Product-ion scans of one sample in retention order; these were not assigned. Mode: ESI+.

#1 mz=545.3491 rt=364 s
184.116:25 | 248.209:6 | 266.190:64 | 318.378:31 | 357.311:6
389.255:5 | 483.241:100 | 484.242:53 | 485.260:5 | 486.386:8
524.200:6 | 526.288:47 | 527.299:36 | 528.452:5

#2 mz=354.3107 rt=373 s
103.097:18 | 116.079:17 | 171.191:18 | 175.210:17 | 204.245:7
212.976:8 | 295.262:36 | 296.247:100 | 301.341:9 | 308.245:14
316.222:7 | 318.378:12 | 336.363:57 | 337.323:37

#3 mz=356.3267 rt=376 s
268.079:8 | 279.147:9 | 281.021:7 | 296.202:7 | 299.150:24
300.110:48 | 311.311:8 | 314.214:6 | 319.144:5 | 320.255:32
321.241:7 | 337.307:7 | 338.250:37 | 339.204:100

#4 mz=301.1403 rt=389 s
191.164:3 | 198.175:2 | 199.095:2 | 240.292:1 | 245.029:3
247.267:3 | 264.309:1 | 265.244:13 | 266.269:2 | 282.311:12
283.263:41 | 284.290:4 | 301.143:100

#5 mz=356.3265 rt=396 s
239.190:5 | 245.247:3 | 256.175:3 | 267.819:3 | 282.343:3
297.213:11 | 312.943:4 | 320.264:100 | 320.891:5 | 337.290:5
338.308:11

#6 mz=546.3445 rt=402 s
184.080:22 | 185.087:6 | 527.310:100 | 528.262:15

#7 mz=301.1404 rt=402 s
213.252:2 | 247.229:11 | 264.302:4 | 265.269:34 | 266.271:5
280.273:7 | 282.289:76 | 283.230:77 | 284.266:10 | 301.137:100

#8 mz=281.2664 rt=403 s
165.171:4 | 179.205:3 | 184.161:4 | 221.211:5 | 245.205:46
246.189:6 | 263.236:100 | 264.217:13

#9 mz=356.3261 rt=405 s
201.114:29 | 221.162:23 | 238.105:29 | 255.023:19 | 255.904:29
268.101:26 | 298.272:23 | 301.182:19 | 310.166:30 | 320.290:24
328.277:31 | 338.292:100 | 339.211:58 | 347.260:32

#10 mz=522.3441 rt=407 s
184.052:25 | 185.055:8 | 503.327:100 | 504.320:33

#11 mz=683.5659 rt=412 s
172.108:37 | 198.112:46 | 210.124:21 | 228.105:22 | 230.136:20
256.150:42 | 280.225:73 | 292.235:17 | 294.200:100 | 296.193:28
354.247:44 | 386.220:26 | 607.456:42 | 625.457:82

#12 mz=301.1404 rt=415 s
227.272:25 | 228.280:46 | 229.193:9 | 240.184:11 | 241.062:6
242.091:4 | 245.177:15 | 265.333:19 | 280.284:5 | 282.166:100
283.251:59

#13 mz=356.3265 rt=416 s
118.145:8 | 268.249:8 | 274.265:10 | 282.298:19 | 283.202:64
284.233:86 | 296.218:9 | 299.208:8 | 301.350:16 | 302.296:16
320.366:18 | 337.315:30 | 338.309:100 | 339.291:19

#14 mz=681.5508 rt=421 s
172.133:4 | 210.147:6 | 230.182:3 | 256.206:5 | 280.290:5
285.198:4 | 292.235:37 | 294.241:3 | 296.269:6 | 310.250:10
344.208:4 | 354.307:4 | 622.890:16 | 623.560:100

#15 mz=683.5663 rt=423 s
172.122:23 | 198.123:48 | 210.132:26 | 228.102:20 | 256.190:28
280.260:61 | 286.195:17 | 292.249:20 | 294.211:88 | 296.231:23
354.320:35 | 386.256:17 | 607.450:35 | 625.468:100

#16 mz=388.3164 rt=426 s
129.044:8 | 184.217:4 | 224.148:5 | 230.197:5 | 269.305:6
332.167:11 | 340.308:4 | 342.347:7 | 343.378:5 | 347.271:32
352.219:10 | 370.400:39 | 371.264:100 | 378.967:10

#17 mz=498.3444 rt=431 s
184.037:76 | 185.040:27 | 186.042:8 | 479.347:100 | 480.313:36

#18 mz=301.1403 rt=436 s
245.079:1 | 301.141:100

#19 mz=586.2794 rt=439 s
361.216:30 | 362.308:7 | 526.409:4 | 527.439:5 | 528.241:100
567.472:10 | 568.434:10 | 569.518:5

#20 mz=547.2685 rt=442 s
104.107:42 | 105.110:8 | 133.086:3 | 184.073:100 | 185.077:20
433.155:11 | 437.204:6 | 529.347:13

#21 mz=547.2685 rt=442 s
184.057:33 | 185.095:5 | 433.202:4 | 486.356:6 | 487.288:23
488.355:7 | 490.194:3 | 496.052:3 | 528.394:91 | 529.381:100
530.375:29

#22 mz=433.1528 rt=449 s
159.058:3 | 215.104:11 | 223.028:9 | 244.956:12 | 271.159:5
279.096:28 | 321.014:32 | 335.146:38 | 377.035:100

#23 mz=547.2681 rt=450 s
104.107:43 | 105.110:7 | 184.073:100 | 185.077:14 | 528.343:4
529.348:8

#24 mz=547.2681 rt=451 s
184.012:29 | 487.369:4 | 491.040:28 | 528.384:100 | 529.373:70
530.349:12

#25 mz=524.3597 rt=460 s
184.094:24 | 185.063:6 | 505.378:100 | 506.305:17

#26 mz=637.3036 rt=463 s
526.098:18 | 581.134:75 | 581.737:100

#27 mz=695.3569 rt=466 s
344.310:16 | 564.653:15 | 570.953:15 | 605.477:31 | 635.399:17
637.351:75 | 639.082:74 | 656.653:71 | 657.424:27 | 659.287:69
660.511:19 | 677.655:19 | 686.675:100 | 695.364:26

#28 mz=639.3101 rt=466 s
337.024:4 | 338.027:4 | 393.086:6 | 394.090:9 | 395.091:7
525.178:4 | 526.184:20 | 527.186:31 | 581.244:3 | 582.246:38
583.248:100 | 639.311:16

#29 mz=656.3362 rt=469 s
478.160:9 | 506.293:5 | 597.345:5 | 600.356:5 | 638.345:11
639.300:100

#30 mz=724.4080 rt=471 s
637.361:11 | 638.305:100 | 666.290:5 | 668.425:3 | 696.296:5
706.668:8 | 707.534:4

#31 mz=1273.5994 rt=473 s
100.135:4 | 269.186:4 | 367.263:4 | 393.081:7 | 419.222:4
453.745:4 | 469.094:6 | 525.181:38 | 539.582:4 | 581.243:100
637.306:19 | 684.408:4 | 784.463:4 | 981.168:5

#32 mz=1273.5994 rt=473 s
525.147:15 | 581.214:40 | 637.283:100

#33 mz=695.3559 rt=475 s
296.358:15 | 307.117:19 | 546.553:16 | 580.489:21 | 605.513:19
619.525:52 | 622.181:16 | 637.252:29 | 638.531:19 | 656.873:33
658.530:28 | 663.579:32 | 677.536:25 | 686.840:100

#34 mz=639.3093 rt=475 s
337.023:4 | 338.027:4 | 393.086:6 | 394.090:9 | 395.091:6
525.179:3 | 526.183:19 | 527.186:28 | 581.241:3 | 582.245:36
583.248:100 | 639.311:15

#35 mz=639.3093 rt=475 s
526.156:3 | 527.141:3 | 581.394:11 | 582.288:75 | 583.185:100

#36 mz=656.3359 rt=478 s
105.927:45 | 183.132:44 | 194.908:50 | 223.163:44 | 275.070:57
344.291:46 | 396.214:50 | 413.028:61 | 435.422:44 | 469.088:100
525.142:85 | 557.846:58 | 581.226:52 | 583.251:77

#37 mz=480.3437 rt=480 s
104.103:17 | 124.961:2 | 181.001:8 | 184.066:4 | 240.102:15
326.366:1 | 339.300:4 | 419.299:1 | 421.284:1 | 462.293:14
480.337:100

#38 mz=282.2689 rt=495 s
222.238:4 | 246.244:42 | 264.246:100 | 265.191:5

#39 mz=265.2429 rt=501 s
95.041:8 | 97.136:6 | 109.089:9 | 110.118:8 | 123.118:8
138.076:7 | 150.162:8 | 151.139:9 | 165.192:8 | 166.199:7
206.184:9 | 245.210:11 | 246.216:42 | 247.224:100

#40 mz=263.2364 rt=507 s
95.096:12 | 109.089:17 | 121.059:7 | 123.117:15 | 135.092:10
137.132:11 | 149.109:14 | 151.128:8 | 163.130:14 | 165.153:11
175.157:7 | 189.234:6 | 245.183:100 | 246.199:6

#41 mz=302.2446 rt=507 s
300.217:1 | 302.246:100

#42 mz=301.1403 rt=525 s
245.078:1 | 301.142:100

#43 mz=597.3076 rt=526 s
104.107:38 | 159.080:14 | 164.921:23 | 195.099:46 | 219.175:13
247.130:23 | 301.214:19 | 316.203:16 | 318.216:55 | 319.223:25
455.136:46 | 497.360:36 | 579.436:100

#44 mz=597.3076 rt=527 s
318.268:6 | 319.299:7 | 340.396:8 | 341.223:10 | 425.337:6
455.118:10 | 497.370:16 | 537.306:9 | 538.594:7 | 544.518:6
560.681:9 | 578.497:41 | 579.476:100 | 580.481:6

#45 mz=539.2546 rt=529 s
131.013:6 | 159.066:49 | 174.965:16 | 231.032:32 | 253.112:17
287.088:3 | 483.158:100 | 521.437:6

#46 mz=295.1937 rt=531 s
139.165:6 | 185.210:7 | 225.213:5 | 235.258:8 | 245.275:13
249.242:5 | 253.082:9 | 259.273:12 | 260.191:10 | 263.289:64
267.243:5 | 276.180:5 | 277.216:100 | 278.256:38

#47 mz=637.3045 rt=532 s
337.024:7 | 353.188:15 | 393.086:17 | 469.117:5 | 525.178:39
581.240:100

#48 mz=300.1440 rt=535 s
157.162:10 | 173.203:7 | 187.066:8 | 190.084:7 | 200.183:11
202.199:6 | 218.212:24 | 227.245:9 | 240.020:29 | 264.159:12
265.225:8 | 268.261:6 | 282.347:59 | 283.201:100

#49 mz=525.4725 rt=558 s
184.067:9 | 435.374:100 | 493.413:7 | 506.403:12 | 507.394:28

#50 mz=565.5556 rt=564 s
282.259:54 | 283.248:100 | 284.250:50 | 509.248:4

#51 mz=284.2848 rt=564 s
248.298:63 | 266.286:100

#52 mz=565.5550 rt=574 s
282.287:49 | 283.270:100 | 284.257:55

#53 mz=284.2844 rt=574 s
248.293:62 | 266.276:100

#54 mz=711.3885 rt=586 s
369.117:15 | 447.108:4 | 651.455:3 | 652.633:14 | 653.306:100

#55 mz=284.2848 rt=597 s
227.288:3 | 248.262:60 | 266.288:100

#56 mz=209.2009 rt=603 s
100.104:4 | 139.093:19 | 148.997:96 | 167.022:46 | 182.125:14
190.968:100

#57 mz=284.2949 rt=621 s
199.229:3 | 248.270:52 | 249.289:18 | 266.247:100 | 267.266:35

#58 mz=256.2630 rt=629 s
83.109:24 | 88.104:20 | 130.107:28 | 137.158:28 | 172.168:18
196.051:69 | 197.064:17 | 200.764:16 | 210.053:15 | 214.167:22
215.045:12 | 220.190:17 | 235.119:16 | 239.212:100

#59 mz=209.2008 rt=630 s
149.000:81 | 166.114:5 | 167.023:49 | 191.055:100

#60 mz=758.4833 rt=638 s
281.051:48 | 429.171:44 | 503.184:60 | 505.414:39 | 672.922:32
673.697:38 | 698.439:41 | 699.421:42 | 700.445:40 | 715.264:36
739.755:44 | 740.692:60 | 741.677:49 | 758.491:100

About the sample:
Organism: Homo sapiens
Material: plasma
Method: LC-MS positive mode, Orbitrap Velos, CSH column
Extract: modified Folch chloroform/methanol
Project: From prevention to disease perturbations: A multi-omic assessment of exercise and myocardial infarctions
